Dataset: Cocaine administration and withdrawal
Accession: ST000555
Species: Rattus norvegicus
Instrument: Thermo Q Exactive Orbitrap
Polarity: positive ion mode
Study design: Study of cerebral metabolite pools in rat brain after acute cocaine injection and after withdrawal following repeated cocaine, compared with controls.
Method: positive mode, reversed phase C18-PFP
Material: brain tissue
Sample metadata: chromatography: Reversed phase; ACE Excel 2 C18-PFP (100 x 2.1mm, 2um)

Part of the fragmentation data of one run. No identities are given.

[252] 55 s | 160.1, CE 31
55.1   2%
60.1   77%
61.2   2%
83.0   7%
101.1   100%
102.1   4%
141.0   1%
142.0   2%
143.0   2%

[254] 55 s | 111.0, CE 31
55.1   11%
57.0   1%
65.2   2%
67.2   13%
68.1   8%
69.0   29%
78.9   1%
81.3   4%
82.1   8%
83.1   54%
91.2   1%
93.1   100%
94.2   5%
95.3   1%
96.8   1%
111.2   8%

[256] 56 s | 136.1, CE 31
73.2   13%
75.4   3%
79.2   8%
89.1   92%
90.2   19%
91.1   5%
93.2   22%
94.2   4%
95.2   3%
107.1   90%
108.1   12%
109.2   9%
117.1   17%
118.1   30%
119.1   15%
120.1   2%
121.0   2%
136.1   100%

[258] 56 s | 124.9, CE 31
57.2   2%
67.1   3%
68.2   11%
69.2   8%
79.1   8%
80.2   2%
81.2   25%
82.1   21%
83.1   10%
95.2   4%
96.2   13%
97.1   47%
98.1   3%
106.0   15%
107.2   100%
108.1   14%
109.2   4%
125.2   8%

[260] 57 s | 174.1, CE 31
70.1   3%
112.1   3%
114.1   100%
155.0   1%
155.8   10%

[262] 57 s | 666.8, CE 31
326.0   15%
341.0   13%
393.3   22%
394.1   16%
447.4   7%
463.9   86%
504.2   17%
509.2   16%
521.3   30%
524.7   33%
561.3   100%
584.8   52%
589.1   19%
614.6   39%
631.3   5%
643.8   27%
644.8   7%
649.4   18%

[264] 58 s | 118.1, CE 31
72.1   100%

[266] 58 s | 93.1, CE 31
57.1   10%
75.0   100%

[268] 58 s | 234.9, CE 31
72.2   3%
118.2   100%
133.2   1%
161.8   2%
163.1   2%
179.2   4%
189.2   1%
190.2   1%
191.1   2%
193.2   1%
203.8   2%
207.1   1%
217.1   10%

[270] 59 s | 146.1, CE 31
60.2   14%
85.1   3%
86.2   27%
87.1   87%
88.1   3%
99.2   3%
100.2   1%
104.1   69%
105.1   4%
111.1   3%
127.1   11%
128.1   100%
129.1   49%
130.0   2%
146.2   3%

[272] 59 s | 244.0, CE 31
112.1   100%

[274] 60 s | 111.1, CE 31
67.3   32%
69.1   34%
70.1   13%
82.5   34%
83.2   77%
84.3   100%
94.3   34%
111.4   20%

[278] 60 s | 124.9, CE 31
57.2   6%
68.1   12%
69.2   17%
79.1   8%
81.2   27%
82.1   12%
83.2   7%
93.0   3%
95.1   9%
96.1   12%
97.1   64%
98.1   6%
106.2   30%
107.2   100%
108.1   13%
109.2   4%
115.6   3%
125.2   3%

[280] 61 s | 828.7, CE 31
729.4   35%
784.7   100%
810.2   31%

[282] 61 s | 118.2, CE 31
72.1   100%
76.1   2%
100.0   1%

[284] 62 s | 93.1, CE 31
57.2   8%
75.1   100%

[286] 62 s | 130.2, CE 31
84.1   100%
85.2   2%
112.2   6%
130.1   1%

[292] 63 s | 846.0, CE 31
234.7   18%
324.6   28%
431.5   25%
486.7   56%
520.8   5%
554.5   15%
647.8   13%
648.9   57%
664.8   15%
666.5   24%
683.1   13%
810.3   59%
827.3   32%
828.8   100%

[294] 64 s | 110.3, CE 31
55.2   3%
67.1   9%
68.0   6%
81.1   10%
82.1   14%
83.2   29%
91.2   3%
93.1   100%
95.3   2%
110.0   2%

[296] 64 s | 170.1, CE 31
124.1   100%
151.1   2%
153.0   23%

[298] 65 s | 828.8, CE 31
271.2   15%
323.5   20%
325.2   14%
485.9   40%
486.7   100%
602.7   7%
648.7   45%
666.6   19%
680.8   17%
767.3   30%
774.4   21%
790.9   19%

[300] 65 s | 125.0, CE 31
81.1   2%
96.2   3%
97.1   100%
98.1   5%
107.2   5%
125.2   8%

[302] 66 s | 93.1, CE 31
57.1   15%
75.0   100%

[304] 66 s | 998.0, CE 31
289.0   4%
324.9   77%
343.1   2%
450.6   4%
468.7   1%
486.1   29%
486.7   100%
504.6   7%
612.7   2%
647.9   7%
648.7   73%
666.0   3%
666.9   17%
731.2   2%
775.0   1%
810.1   3%
810.8   16%
828.8   10%

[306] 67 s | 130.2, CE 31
84.1   100%
85.2   2%
112.0   1%

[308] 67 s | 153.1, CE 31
102.1   1%
107.1   34%
136.0   100%

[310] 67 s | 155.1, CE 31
102.2   1%
107.1   9%
108.1   33%
109.1   29%
136.2   8%
137.1   100%
138.1   92%

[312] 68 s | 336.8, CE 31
169.1   100%

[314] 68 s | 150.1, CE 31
104.1   30%
133.0   100%

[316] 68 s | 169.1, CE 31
78.1   1%
107.1   3%
109.1   1%
123.2   3%
124.1   2%
126.0   4%
141.0   100%
142.1   6%
151.0   37%
152.0   23%
153.1   2%
169.1   2%

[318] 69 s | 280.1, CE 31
262.1   100%

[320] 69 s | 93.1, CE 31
57.1   12%
75.1   100%

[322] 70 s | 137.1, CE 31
73.2   5%
81.1   6%
85.1   2%
89.9   1%
91.1   6%
93.2   1%
94.0   4%
95.1   8%
100.1   1%
109.9   3%
119.0   45%
120.2   1%
137.1   100%

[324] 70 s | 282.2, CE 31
150.1   100%
151.1   2%
263.1   52%
264.1   10%

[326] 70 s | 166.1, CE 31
86.1   1%
120.2   5%
123.2   1%
124.2   2%
131.1   2%
138.1   2%
147.2   1%
148.9   100%
166.1   1%

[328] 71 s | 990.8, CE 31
667.2   42%
965.2   100%

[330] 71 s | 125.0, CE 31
57.2   3%
59.3   2%
67.1   4%
68.2   12%
69.1   16%
79.3   6%
81.0   32%
82.1   14%
83.2   8%
95.1   2%
96.2   19%
97.1   42%
98.0   2%
106.0   9%
107.1   100%
108.1   9%
109.1   4%
125.2   11%

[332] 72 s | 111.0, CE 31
55.1   7%
57.3   2%
65.2   3%
67.2   15%
69.0   100%
81.4   4%
82.1   14%
83.1   66%
84.2   27%
85.5   1%
93.1   82%
94.1   7%
95.0   4%
103.2   2%
111.3   8%

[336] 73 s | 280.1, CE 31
221.3   1%
262.1   100%

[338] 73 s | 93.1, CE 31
57.1   12%
75.0   100%

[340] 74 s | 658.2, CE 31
267.3   23%
328.2   62%
367.0   25%
400.3   27%
409.1   28%
567.8   19%
568.5   22%
576.5   59%
577.2   21%
583.8   33%
584.7   70%
586.7   84%
596.7   42%
608.1   73%
629.3   39%
634.7   60%
641.5   18%
645.2   100%

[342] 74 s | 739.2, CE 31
316.0   11%
374.3   9%
396.2   17%
434.3   10%
436.2   38%
510.0   19%
542.2   42%
576.1   100%
602.3   42%
619.0   17%
636.4   60%
656.6   21%
658.9   13%
684.2   20%
689.2   44%
721.3   71%

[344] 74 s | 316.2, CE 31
91.2   1%
119.1   3%
137.1   100%
154.1   91%
280.2   2%
298.2   12%

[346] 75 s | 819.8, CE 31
325.1   34%
486.4   57%
490.2   32%
557.7   26%
570.3   39%
606.6   26%
648.4   94%
649.2   50%
656.3   74%
659.0   53%
662.3   42%
689.8   47%
706.7   57%
737.4   60%
742.1   25%
758.0   28%
771.2   72%
790.3   100%

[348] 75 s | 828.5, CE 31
271.2   7%
325.0   40%
339.2   5%
339.8   10%
340.6   5%
384.5   6%
468.7   5%
486.7   100%
573.8   7%
590.4   7%
606.5   7%
643.8   5%
648.5   58%
649.1   7%
662.3   6%
758.3   11%
767.3   8%
810.8   32%

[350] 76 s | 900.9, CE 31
442.4   32%
448.8   12%
494.5   16%
530.1   100%
530.7   76%
532.8   46%
610.4   5%
637.1   12%
654.2   14%
737.2   34%
758.2   30%
769.8   9%
818.3   5%
844.6   9%
856.8   25%

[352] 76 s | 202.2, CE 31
62.2   8%
84.2   1%
102.1   100%
103.1   2%
123.1   2%
143.2   1%
146.1   7%
184.1   1%
185.0   1%

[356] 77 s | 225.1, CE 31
208.1   100%

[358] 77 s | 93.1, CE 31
57.1   11%
73.3   1%
75.1   100%

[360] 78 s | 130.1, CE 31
84.1   100%
85.1   2%
102.1   2%
130.2   1%

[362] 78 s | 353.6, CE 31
156.1   47%
175.2   12%
190.0   24%
208.2   13%
220.9   18%
238.2   41%
255.4   11%
294.3   12%
295.6   13%
305.6   13%
307.1   28%
308.2   32%
311.5   12%
318.3   42%
331.6   10%
334.9   58%
336.1   100%
337.1   18%

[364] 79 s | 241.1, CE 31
70.1   1%
84.1   21%
85.2   2%
98.1   3%
126.2   3%
128.1   31%
129.2   2%
144.1   17%
152.2   2%
158.2   2%
168.1   4%
196.1   100%
197.1   10%
213.2   5%
222.1   2%
223.1   4%
224.2   3%
241.2   5%

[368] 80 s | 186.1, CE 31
139.3   2%
140.2   23%
168.4   11%
169.1   100%

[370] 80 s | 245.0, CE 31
113.2   100%

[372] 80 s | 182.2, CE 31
136.1   23%
165.0   100%
166.1   3%

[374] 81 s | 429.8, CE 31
137.2   4%
140.1   10%
162.1   19%
169.2   6%
185.2   11%
186.1   100%
213.1   5%
231.0   5%
249.1   8%
294.0   28%
334.6   4%
341.1   24%
342.2   4%
359.5   5%
362.1   6%
411.3   12%
412.3   7%
413.1   31%

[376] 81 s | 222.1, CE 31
176.1   100%
177.1   11%
204.1   1%

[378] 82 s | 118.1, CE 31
58.1   2%
72.1   4%
76.1   3%
100.2   100%

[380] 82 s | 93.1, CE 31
57.1   12%
75.1   100%

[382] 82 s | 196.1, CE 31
150.1   2%
164.0   3%
178.0   100%
179.1   6%
196.1   28%
